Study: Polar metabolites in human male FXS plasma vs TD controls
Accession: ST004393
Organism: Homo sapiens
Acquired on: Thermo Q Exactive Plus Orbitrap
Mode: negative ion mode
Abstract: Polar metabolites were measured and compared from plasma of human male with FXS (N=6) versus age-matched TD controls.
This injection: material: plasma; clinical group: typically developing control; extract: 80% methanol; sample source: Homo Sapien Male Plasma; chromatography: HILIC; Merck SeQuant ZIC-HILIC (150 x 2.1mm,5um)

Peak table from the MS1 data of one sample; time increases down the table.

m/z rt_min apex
433.333 1.89 5.6e5
304.234 1.89 5.4e5
451.380 1.89 4.8e5
299.259 1.89 4.6e5
223.672 1.89 4.6e5
431.317 1.89 4.6e5
571.437 1.89 3.9e5
695.466 1.89 3.6e5
471.348 1.89 3.4e5
447.134 1.89 3.3e5
256.205 1.89 3.0e5
275.194 1.89 3.0e5
293.212 1.89 2.9e5
607.458 1.89 2.8e5
226.175 1.89 2.8e5
276.202 1.89 2.7e5
459.348 1.89 2.6e5
279.614 1.89 2.5e5
331.264 1.89 2.3e5
454.362 1.89 2.3e5
399.221 1.89 2.1e5
301.217 1.89 2.1e5
481.390 1.89 2.0e5
497.385 1.89 2.0e5
463.379 1.89 2.0e5
265.181 1.89 1.9e5
524.441 1.89 1.9e5
239.201 1.89 1.9e5
440.383 1.89 1.6e5
530.430 1.89 1.5e5
330.252 1.89 1.4e5
218.160 1.91 8.2e5
131.035 1.91 6.7e5
450.367 1.91 5.7e5
533.385 1.91 5.4e5
228.173 1.91 4.1e5
868.571 1.91 4.1e5
513.417 1.91 3.1e5
215.154 1.91 2.7e5
224.160 1.91 2.5e5
234.173 1.91 2.5e5
111.008 1.91 2.5e5
397.332 1.91 2.2e5
234.191 1.91 2.1e5
230.178 1.91 2.1e5
469.391 1.91 2.1e5
699.496 1.91 2.0e5
515.375 1.92 7.9e5
451.343 1.92 7.4e5
457.354 1.92 6.2e5
545.421 1.92 5.4e5
609.474 1.92 5.2e5
230.160 1.92 4.9e5
469.354 1.92 4.5e5
266.189 1.92 4.3e5
249.186 1.92 3.3e5
563.432 1.92 3.0e5
411.348 1.92 2.9e5
461.364 1.92 2.8e5
487.343 1.92 2.6e5
531.370 1.92 2.0e5
334.052 1.92 1.7e5
475.343 1.92 1.6e5
605.443 1.92 1.6e5
527.395 1.92 1.3e5
443.317 1.94 7.5e5
479.338 1.94 7.2e5
278.220 1.94 7.2e5
244.175 1.94 7.1e5
421.333 1.94 6.4e5
419.317 1.94 6.0e5
423.349 1.94 5.8e5
209.154 1.94 5.6e5
845.575 1.94 5.2e5
870.588 1.94 5.0e5
239.165 1.94 5.0e5
253.181 1.94 3.6e5
449.328 1.94 3.5e5
229.054 1.94 3.3e5
242.220 1.94 3.1e5
220.175 1.94 2.6e5
264.891 1.94 1.9e5
236.096 1.94 1.7e5
455.374 1.94 1.2e5
453.359 1.94 6.0e5
583.256 1.94 4.5e5
220.941 1.94 4.4e5
510.388 1.94 3.5e5
553.411 1.94 3.4e5
425.327 1.94 3.3e5
551.396 1.94 3.3e5
566.451 1.94 2.9e5
447.313 1.94 2.3e5
423.312 1.94 2.2e5
409.332 1.94 2.1e5
477.359 1.94 2.1e5
266.889 1.94 2.1e5
525.380 1.94 2.0e5
534.389 1.94 1.6e5
310.838 1.94 1.4e5
